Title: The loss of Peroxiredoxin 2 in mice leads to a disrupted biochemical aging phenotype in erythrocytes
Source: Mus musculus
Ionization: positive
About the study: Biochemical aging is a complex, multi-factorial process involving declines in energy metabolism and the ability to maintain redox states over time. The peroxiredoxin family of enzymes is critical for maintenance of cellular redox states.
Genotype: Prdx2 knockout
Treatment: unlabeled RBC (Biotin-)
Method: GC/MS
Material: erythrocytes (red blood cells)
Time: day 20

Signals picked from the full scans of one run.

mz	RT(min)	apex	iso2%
258.2	8.16	4.9e5	13
154.3	8.16	3.3e5	-
155.3	8.17	6.9e5	-
115.2	8.39	4.4e5	12
73.1	8.40	6.9e5	-
147.1	8.40	3.9e5	-
142.1	8.80	1.0e6	-
70.1	8.80	5.4e5	-
230.2	8.83	3.4e5	-
73.0	8.83	3.8e6	21
246.2	8.83	3.5e6	11
147.1	8.83	1.3e6	-
128.1	8.83	1.2e6	-
156.1	8.83	6.2e5	17
230.1	8.83	4.5e5	16
245.2	8.84	3.4e5	-
451.1	9.09	5.9e5	21
73.1	9.09	6.5e5	-
73.0	9.17	5.3e5	-
92.1	9.30	2.7e6	2
91.1	9.30	2.3e6	-
218.3	9.30	6.2e5	-
277.2	9.36	3.2e6	4
292.3	9.36	1.4e6	8
72.4	9.36	7.2e5	-
57.1	9.36	6.4e5	10
221.2	9.36	5.0e5	9
73.0	9.36	4.2e6	11
73.0	9.57	3.8e6	14
227.2	9.57	1.9e6	11
147.1	9.57	1.7e6	8
203.2	9.57	1.4e6	8
128.0	9.57	5.6e5	14
155.1	9.57	4.6e5	-
216.2	9.57	4.2e5	19
156.1	9.57	4.0e5	8
126.1	9.57	3.6e5	-
317.1	9.58	3.5e5	-
73.0	9.73	1.6e7	-
117.0	9.73	1.2e7	5
75.0	9.73	1.1e7	4
271.3	9.73	1.0e7	6
129.0	9.73	4.5e6	-
132.1	9.73	3.0e6	7
55.1	9.73	2.5e6	-
145.1	9.73	2.5e6	-
131.1	9.73	1.8e6	-
270.5	9.73	1.1e6	-
69.1	9.73	1.1e6	-
116.0	9.73	8.7e5	-
57.1	9.73	7.0e5	-
201.2	9.73	5.4e5	3
61.1	9.73	5.4e5	13
71.1	9.73	5.2e5	-
67.1	9.73	4.6e5	-
269.8	9.73	4.5e5	-
227.2	9.73	4.5e5	25
81.1	9.73	3.9e5	-
95.1	9.73	3.7e5	-
83.1	9.73	3.6e5	-
185.1	9.73	3.6e5	-
56.1	9.73	3.5e5	-
97.1	9.73	3.5e5	-
115.1	9.73	3.4e5	-
70.2	9.73	3.2e5	-
98.1	9.73	3.2e5	-
74.1	9.73	2.1e6	-
72.0	9.73	1.2e6	-
207.1	9.74	5.7e5	-
299.1	9.75	8.1e5	11
357.1	9.75	6.4e5	13
253.1	9.84	7.8e5	16
155.3	9.85	3.7e5	-
73.0	9.85	1.5e6	27
156.1	9.85	9.0e5	11
217.2	10.03	1.2e6	-
299.1	10.03	1.0e6	-
357.2	10.03	5.8e5	22
387.2	10.03	4.0e5	12
301.1	10.03	3.4e5	-
73.0	10.04	1.7e7	8
218.1	10.04	1.5e7	8
226.1	10.04	6.5e6	-
147.1	10.04	3.3e6	9
228.1	10.04	2.3e6	4
227.2	10.04	1.9e6	-
100.1	10.04	1.6e6	-
217.0	10.04	1.4e6	-
225.2	10.04	1.1e6	-
300.1	10.04	9.7e5	-
211.1	10.04	6.0e5	-
133.1	10.04	5.7e5	-
125.2	10.04	5.4e5	-
101.1	10.04	4.8e5	-
132.1	10.04	4.7e5	-
146.2	10.04	4.4e5	-
215.9	10.04	4.3e5	-
130.1	10.04	3.4e5	-
131.1	10.04	3.4e5	-
124.9	10.04	6.6e5	-
216.3	10.04	5.9e5	-
59.1	10.04	4.7e5	-
224.6	10.04	4.2e5	-
103.0	10.04	4.0e5	19
71.9	10.05	4.5e5	-
257.2	10.12	6.0e5	13
73.0	10.13	1.9e6	-
142.2	10.13	1.0e6	4
174.1	10.13	5.4e5	13
73.1	10.34	6.6e5	-
73.0	10.52	1.5e6	-
91.1	10.61	2.7e6	-
246.3	10.61	5.1e5	-
57.2	10.61	3.4e5	-
92.1	10.62	3.1e6	1
154.1	10.74	3.8e5	-
73.0	10.74	6.5e6	7
174.1	10.74	4.9e6	8
317.3	10.74	2.6e6	15
156.1	10.74	1.9e6	10
128.1	10.74	1.5e6	-
147.1	10.74	1.1e6	11
230.2	10.74	9.4e5	13
100.1	10.74	5.7e5	19
130.1	10.74	4.8e5	-
173.2	10.74	4.8e5	-
316.5	10.74	4.5e5	-
200.3	10.74	4.4e5	-
59.1	10.74	4.4e5	-
228.2	10.74	4.3e5	-
155.2	10.74	3.6e5	-
72.2	10.75	4.7e5	-
86.1	10.75	4.2e5	-
313.3	11.36	1.8e6	5
74.2	11.36	3.8e5	-
73.0	11.37	2.6e6	-
117.1	11.37	2.1e6	6
75.0	11.37	1.7e6	6
129.0	11.37	8.2e5	-
132.1	11.37	6.9e5	-
145.1	11.37	6.7e5	-
116.2	11.37	5.4e5	-
55.1	11.37	4.1e5	-
131.0	11.37	3.2e5	-
73.0	11.55	1.8e6	-
217.2	11.55	1.2e6	4
147.1	11.55	1.0e6	9
305.2	11.55	9.2e5	15
318.2	11.55	5.6e5	-
191.2	11.55	5.6e5	14
204.2	11.55	3.6e5	-
274.3	11.62	8.9e5	-
57.1	11.62	4.0e5	-
90.4	11.62	3.5e5	-
92.1	11.63	3.9e6	1
91.1	11.63	3.1e6	-
133.2	11.63	3.8e5	-
299.1	11.93	1.6e6	15
211.1	11.93	6.0e5	8
297.2	11.93	3.4e5	-
73.0	11.94	1.4e6	-
73.0	12.02	1.2e6	-
147.1	12.02	4.5e5	-
75.0	12.07	8.2e5	13
117.1	12.07	7.7e5	6
55.1	12.07	6.2e5	-
129.0	12.07	6.0e5	-
341.4	12.16	1.0e6	5
75.0	12.16	9.9e5	-
74.1	12.16	4.0e5	-
145.2	12.16	3.7e5	-
73.0	12.16	2.0e6	-
117.1	12.16	1.1e6	9
129.0	12.16	5.5e5	29
145.0	12.16	4.0e5	-
55.1	12.16	3.4e5	-
144.2	12.20	4.9e5	-
116.1	12.20	4.0e5	-
302.4	12.41	8.3e5	3
92.1	12.42	3.7e6	2
91.1	12.42	2.4e6	-
55.1	12.42	3.4e5	-
57.1	12.42	3.3e5	-
75.0	12.60	4.4e5	-
258.2	12.63	3.8e5	-
92.1	13.07	4.0e6	2
91.1	13.07	2.8e6	-
57.1	13.07	5.3e5	-
330.3	13.07	4.5e5	-
105.1	13.07	3.3e5	-
55.1	13.07	3.3e5	-
149.1	13.12	3.6e5	10
75.0	13.23	3.6e5	-
206.6	13.27	4.1e5	-
73.0	13.37	1.5e6	-
73.1	13.45	6.4e5	-
203.1	13.62	3.4e5	25
73.1	14.00	7.1e5	-
374.4	14.71	1.7e6	5
464.5	14.71	3.4e5	-
333.4	14.72	1.8e6	7
359.4	14.72	1.5e6	8
151.2	14.72	1.0e6	-
373.4	14.72	9.6e5	-
261.3	14.72	8.3e5	13
150.2	14.72	7.5e5	-
124.2	14.72	7.5e5	-
113.1	14.72	6.3e5	-
164.2	14.72	6.2e5	-
332.4	14.72	6.2e5	-
166.2	14.72	4.8e5	-
152.2	14.72	4.7e5	-
126.2	14.72	4.5e5	-
167.2	14.72	4.4e5	-
358.4	14.72	4.3e5	-
220.3	14.72	4.1e5	-
112.2	14.72	4.0e5	-
449.4	14.72	3.4e5	-
125.1	14.72	9.1e5	-
139.2	14.72	4.5e5	-
191.2	14.73	9.6e5	-
165.2	14.73	8.0e5	-
245.2	14.73	5.1e5	-
198.2	14.73	4.1e5	-
99.1	14.73	4.0e5	-
153.2	14.73	3.7e5	-
129.0	14.73	2.4e7	20
73.0	14.73	1.6e7	-
329.4	14.73	1.4e7	5
75.0	14.73	9.2e6	14
368.4	14.73	7.6e6	6
95.1	14.73	7.4e6	25
119.1	14.73	6.8e6	-
57.1	14.73	6.4e6	7
121.1	14.73	6.3e6	-
55.1	14.73	6.1e6	-
353.3	14.73	6.0e6	8
107.1	14.73	5.7e6	-
145.1	14.73	5.7e6	-
81.1	14.73	5.6e6	-
105.1	14.73	5.1e6	-
69.1	14.73	4.8e6	-
71.1	14.73	4.8e6	-
328.3	14.73	4.5e6	-
93.1	14.73	4.4e6	-
120.1	14.73	4.2e6	-
109.1	14.73	4.0e6	-
133.1	14.73	4.0e6	-
91.0	14.73	3.9e6	-
147.2	14.73	3.8e6	-
159.2	14.73	3.6e6	-
67.1	14.73	3.5e6	-
161.2	14.73	3.5e6	-
79.1	14.73	3.3e6	-
247.3	14.73	3.3e6	5
143.2	14.73	3.2e6	-
135.1	14.73	3.2e6	-
255.3	14.73	3.1e6	8
213.2	14.73	2.8e6	-
160.2	14.73	2.5e6	-
83.1	14.73	2.4e6	30
458.4	14.73	2.3e6	7
146.2	14.73	2.2e6	-
163.2	14.73	2.1e6	-
74.1	14.73	2.1e6	-
123.1	14.73	2.0e6	-
128.1	14.73	2.0e6	-
149.1	14.73	1.9e6	-
275.3	14.73	1.9e6	4
118.2	14.73	1.9e6	-
144.2	14.73	1.9e6	-
203.2	14.73	1.8e6	-
132.2	14.73	1.8e6	-
106.2	14.73	1.8e6	-
327.4	14.73	1.7e6	-
199.2	14.73	1.7e6	-
173.2	14.73	1.7e6	-
108.2	14.73	1.7e6	-
111.1	14.73	1.6e6	-
217.2	14.73	1.5e6	-
157.1	14.73	1.4e6	-
443.4	14.73	1.4e6	9
158.2	14.73	1.3e6	-
219.3	14.73	1.3e6	-
175.2	14.73	1.3e6	-
94.1	14.73	1.3e6	-
148.2	14.73	1.3e6	-
134.2	14.73	1.3e6	-
215.2	14.73	1.3e6	-
122.2	14.73	1.3e6	-
92.1	14.73	1.2e6	-
56.2	14.73	1.2e6	-
201.2	14.73	1.2e6	-
189.2	14.73	1.2e6	-
326.4	14.73	1.1e6	-
171.2	14.73	1.1e6	-
185.2	14.73	1.1e6	-
70.1	14.73	1.1e6	-
127.2	14.73	1.1e6	-
233.3	14.73	1.0e6	18
115.1	14.73	1.0e6	-
155.1	14.73	1.0e6	-
72.1	14.73	9.8e5	-
137.2	14.73	9.6e5	-
214.2	14.73	9.4e5	-
205.3	14.73	9.3e5	-
206.3	14.73	9.3e5	-
366.9	14.73	9.3e5	-
301.3	14.73	9.2e5	20
177.2	14.73	9.1e5	-
193.2	14.73	9.0e5	-
142.1	14.73	8.9e5	-
162.2	14.73	8.1e5	-
227.2	14.73	7.5e5	-
110.2	14.73	7.5e5	-
197.2	14.73	7.5e5	-
273.4	14.73	7.4e5	-
246.3	14.73	7.4e5	-
174.2	14.73	7.3e5	-
367.3	14.73	7.3e5	-
259.3	14.73	7.2e5	-
274.3	14.73	6.9e5	-
260.3	14.73	6.8e5	-
181.2	14.73	6.5e5	-
200.3	14.73	6.2e5	-
156.2	14.73	6.2e5	-
136.2	14.73	6.1e5	-
229.2	14.73	5.9e5	-
204.3	14.73	5.8e5	-
169.1	14.73	5.8e5	-
172.2	14.73	5.8e5	-
228.3	14.73	5.7e5	-
195.2	14.73	5.7e5	-
352.3	14.73	5.6e5	-
212.3	14.73	5.6e5	-
101.0	14.73	5.5e5	-
179.2	14.73	5.5e5	-
340.4	14.73	5.5e5	-
78.1	14.73	5.4e5	-
341.1	14.73	5.4e5	-
186.3	14.73	5.3e5	-
141.2	14.73	5.2e5	-
216.3	14.73	5.1e5	-
254.2	14.73	4.9e5	-
202.3	14.73	4.8e5	-
218.2	14.73	4.8e5	-
209.1	14.73	4.8e5	-
53.1	14.73	4.8e5	-
103.1	14.73	4.6e5	-
154.4	14.73	4.5e5	-
365.7	14.73	4.4e5	-
324.5	14.73	4.4e5	-
221.2	14.73	4.3e5	-
183.2	14.73	4.3e5	-
283.3	14.73	4.2e5	-
188.2	14.73	4.2e5	-
182.2	14.73	4.1e5	-
176.2	14.73	4.0e5	-
231.3	14.73	3.9e5	-
170.2	14.73	3.8e5	-
89.1	14.73	3.8e5	-
190.3	14.73	3.7e5	-
90.1	14.73	3.6e5	-
211.1	14.73	3.6e5	-
61.1	14.73	3.6e5	-
457.6	14.73	3.6e5	-
184.3	14.73	3.5e5	-
241.3	14.73	3.5e5	-
314.3	14.73	3.4e5	-
299.5	14.73	3.4e5	-
178.2	14.73	3.3e5	-
117.1	14.74	2.5e6	-
68.2	14.74	1.2e6	-
187.3	14.74	1.0e6	-
326.2	14.74	8.4e5	-
80.1	14.74	8.2e5	-
116.1	14.74	8.1e5	-
104.1	14.74	6.2e5	-
196.2	14.74	6.1e5	-
325.2	14.74	4.7e5	-
299.2	14.74	4.0e5	-
339.2	14.74	3.6e5	-
206.4	14.98	5.5e5	-
341.1	15.23	4.9e5	-
206.1	15.40	4.1e5	-
206.4	15.44	3.9e5	-
72.6	15.53	4.6e5	-
193.1	15.70	3.3e5	-
206.3	16.09	3.4e5	-
206.4	16.29	3.3e5	-
311.3	16.39	7.0e5	10
206.1	16.46	3.5e5	-
206.3	16.71	3.8e5	-
206.3	16.95	3.6e5	-
206.5	17.35	8.1e5	-
206.3	17.52	4.4e5	-
72.4	17.64	3.5e5	-
206.4	17.67	5.2e5	-
206.3	17.81	4.1e5	-
280.8	17.86	5.1e5	-
